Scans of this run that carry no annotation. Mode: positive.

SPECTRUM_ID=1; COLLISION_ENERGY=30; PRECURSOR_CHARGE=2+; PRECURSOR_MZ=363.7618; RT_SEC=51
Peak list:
83.0490	21
88.0755	22
102.0909	100
103.0941	26
120.0449	24
123.1173	67
140.1437	25
149.0745	26
156.1022	64
198.0916	21
202.1069	36
212.6657	32
220.1182	33
221.1218	60
226.0869	68
233.1316	67
313.2169	70
345.1862	51
363.7618	85
542.3508	36
586.3741	27
706.6775	27

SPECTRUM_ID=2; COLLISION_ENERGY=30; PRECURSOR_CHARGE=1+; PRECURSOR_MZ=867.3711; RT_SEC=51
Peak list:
184.0731	14
453.1671	100
454.1702	5

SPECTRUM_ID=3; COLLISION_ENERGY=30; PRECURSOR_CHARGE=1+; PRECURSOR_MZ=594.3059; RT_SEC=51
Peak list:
183.0914	100

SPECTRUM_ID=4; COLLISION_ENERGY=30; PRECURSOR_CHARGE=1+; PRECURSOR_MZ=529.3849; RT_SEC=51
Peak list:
87.0032	11
87.0909	10
102.0911	24
115.0869	19
119.0852	26
123.1167	13
184.1692	27
228.1972	14
275.7041	10
336.9710	10
529.3871	100

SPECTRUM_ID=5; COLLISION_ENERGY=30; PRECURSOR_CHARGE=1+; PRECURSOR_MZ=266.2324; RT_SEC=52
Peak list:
60.0807	100
248.2018	7

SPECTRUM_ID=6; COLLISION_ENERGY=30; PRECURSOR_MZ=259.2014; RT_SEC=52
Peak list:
59.0490	51
79.9719	38
86.0965	100
146.1176	59
154.1578	42
241.1955	35

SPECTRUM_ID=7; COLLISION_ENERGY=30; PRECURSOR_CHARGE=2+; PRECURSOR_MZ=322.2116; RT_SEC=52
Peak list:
100.7020	31
102.0920	51
117.7951	26
123.1161	50
138.2696	26
140.7158	27
141.2304	27
152.7242	30
193.1387	69
272.1702	29
322.2092	100

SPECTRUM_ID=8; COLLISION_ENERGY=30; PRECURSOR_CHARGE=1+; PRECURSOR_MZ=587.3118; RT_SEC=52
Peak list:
173.1072	100

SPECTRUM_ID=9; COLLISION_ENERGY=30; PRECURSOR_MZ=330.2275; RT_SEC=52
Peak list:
53.9004	30
54.9139	28
60.0808	73
116.1070	98
210.1960	25
253.1799	31
286.1657	28
330.2234	100

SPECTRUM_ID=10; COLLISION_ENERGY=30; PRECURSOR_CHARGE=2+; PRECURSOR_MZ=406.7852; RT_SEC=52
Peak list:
94.8989	6
102.0911	91
118.4960	5
119.1804	5
123.1167	26
146.1175	25
184.1702	7
202.1072	7
215.1511	6
226.9659	5
255.8414	5
256.1924	11
267.9773	5
279.8050	5
356.7401	17
357.2417	12
398.8276	5
406.7853	100
585.3749	10
629.4002	40
630.4061	20

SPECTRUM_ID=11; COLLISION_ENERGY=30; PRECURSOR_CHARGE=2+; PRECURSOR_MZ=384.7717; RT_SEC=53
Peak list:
102.0911	100
123.1166	19
128.1068	5
202.1070	8
234.1773	7
284.1856	8
302.1960	4
384.7719	76
585.3741	51
586.3777	15

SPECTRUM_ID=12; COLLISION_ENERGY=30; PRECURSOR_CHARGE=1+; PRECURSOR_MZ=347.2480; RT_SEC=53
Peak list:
88.0284	1
99.0446	1
105.0698	2
347.2484	100

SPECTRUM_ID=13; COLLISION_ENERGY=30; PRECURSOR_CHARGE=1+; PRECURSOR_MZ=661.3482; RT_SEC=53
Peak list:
184.0740	11
230.6889	5
247.1439	100
422.8804	5

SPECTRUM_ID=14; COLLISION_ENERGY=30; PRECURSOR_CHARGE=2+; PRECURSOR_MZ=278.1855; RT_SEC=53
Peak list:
70.7610	48
73.5010	55
77.3967	45
78.4202	43
87.0595	50
115.0755	100
125.0594	65
154.5467	52
178.1421	60
179.9231	52
260.8404	54
362.2973	50
376.8182	43
387.4679	47
497.7007	59

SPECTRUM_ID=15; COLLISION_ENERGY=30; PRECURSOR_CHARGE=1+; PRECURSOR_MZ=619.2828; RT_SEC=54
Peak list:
164.0404	11
205.0547	5
205.0791	100

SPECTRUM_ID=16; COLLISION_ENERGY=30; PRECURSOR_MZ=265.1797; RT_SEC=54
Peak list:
60.0805	78
87.9301	78
123.1169	93
135.1163	100
196.7826	84

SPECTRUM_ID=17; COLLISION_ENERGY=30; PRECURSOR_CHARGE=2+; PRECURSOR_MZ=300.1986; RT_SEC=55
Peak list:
81.0698	7
102.0911	85
115.0386	5
123.1166	59
159.0649	16
176.0917	6
193.1382	100
193.6398	25
202.1069	18
216.1227	70
217.1253	7
234.1777	7
234.6793	4
300.1987	67
302.1960	49
303.1999	7
345.2382	8
416.2277	34
417.2286	5
424.3061	6
441.3325	6
538.3365	6

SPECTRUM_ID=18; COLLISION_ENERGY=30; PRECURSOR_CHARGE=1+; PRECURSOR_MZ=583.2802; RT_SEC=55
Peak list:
169.0758	100

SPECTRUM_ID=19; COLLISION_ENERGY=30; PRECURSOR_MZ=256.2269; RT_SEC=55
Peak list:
57.0698	11
62.0599	15
69.0697	19
83.0851	10
96.8607	10
100.1121	15
102.0912	38
109.1012	18
113.0960	11
123.1167	39
126.1272	11
180.1744	13
181.0754	12
198.1496	17
206.1632	12
210.2201	12
238.2167	38
256.2267	100

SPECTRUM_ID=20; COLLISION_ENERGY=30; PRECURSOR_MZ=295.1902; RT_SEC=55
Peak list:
97.0647	12
133.0647	100
149.0231	62
213.0989	55
295.1885	72

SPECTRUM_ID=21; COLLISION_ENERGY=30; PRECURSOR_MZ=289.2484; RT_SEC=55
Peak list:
99.0803	35
169.0866	41
195.1859	62
213.1963	41
243.7983	32
289.2521	100

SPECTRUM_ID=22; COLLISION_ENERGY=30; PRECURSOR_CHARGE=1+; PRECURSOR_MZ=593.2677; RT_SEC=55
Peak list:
101.1366	15
109.9569	14
125.8878	17
150.8374	13
179.0637	100
197.2079	14
525.4232	14

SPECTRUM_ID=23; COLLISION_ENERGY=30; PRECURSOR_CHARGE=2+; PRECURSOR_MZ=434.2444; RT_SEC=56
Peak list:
102.0910	44
119.0853	100
120.0887	59
121.0921	18
123.1167	27
135.0804	30
136.0837	19
137.0870	8
202.1071	37
234.1779	8
283.1429	4
284.1859	11
334.7279	36
335.2306	10
376.2595	14
402.2169	5
417.2187	6
485.2881	11
585.3714	16
685.3909	16
686.3945	6

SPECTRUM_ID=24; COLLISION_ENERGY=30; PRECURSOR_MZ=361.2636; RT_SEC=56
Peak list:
60.1429	6
68.5805	6
69.2322	6
163.2076	7
168.1702	6
361.2644	100

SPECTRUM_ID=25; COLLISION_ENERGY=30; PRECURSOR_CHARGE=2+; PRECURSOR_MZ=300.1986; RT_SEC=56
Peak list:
68.9406	39
74.8948	36
102.0910	61
117.2341	37
160.0329	39
186.9209	37
218.0864	34
225.1470	41
225.1852	41
239.6333	46
302.1927	68
302.2355	100
362.3458	40

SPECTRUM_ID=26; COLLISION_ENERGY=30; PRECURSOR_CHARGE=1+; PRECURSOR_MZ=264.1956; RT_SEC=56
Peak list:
212.0654	14
264.1960	100

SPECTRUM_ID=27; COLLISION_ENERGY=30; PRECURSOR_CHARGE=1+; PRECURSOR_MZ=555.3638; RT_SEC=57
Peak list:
184.0729	48
225.1123	100
298.2002	36
423.3244	20
467.2283	27
528.4880	20
555.3664	29

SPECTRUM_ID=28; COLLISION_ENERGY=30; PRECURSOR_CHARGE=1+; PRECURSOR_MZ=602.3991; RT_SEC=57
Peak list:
102.0910	44
103.0945	22
123.1172	14
161.2005	8
184.1704	11
185.1732	13
189.0480	20
216.1227	21
217.1264	19
218.1270	10
299.2037	10
387.2721	11
602.3987	100

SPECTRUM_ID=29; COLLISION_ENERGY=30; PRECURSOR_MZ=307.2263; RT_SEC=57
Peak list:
95.0852	41
109.1017	44
111.9295	44
219.0067	47
307.2294	100

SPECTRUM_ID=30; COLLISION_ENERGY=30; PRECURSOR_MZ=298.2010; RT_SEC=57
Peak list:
123.1171	76
166.1574	45
280.2303	47
298.2033	100

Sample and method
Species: Caenorhabditis elegans
Acquired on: Thermo Orbitrap ID-X Tribrid
This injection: genotype: osm-8(dr170) ptr-23(dr180) double mutant; time: day 1 adult; medium: NGM plates with OP50, 51 mM NaCl; material: whole worms (day 1 adults); method: positive mode lipidomics, C18; chromatography: Reversed phase; Thermo Accucore Vanquish C18+ UHPLC (100 x 2.1mm, 1.5um)
Data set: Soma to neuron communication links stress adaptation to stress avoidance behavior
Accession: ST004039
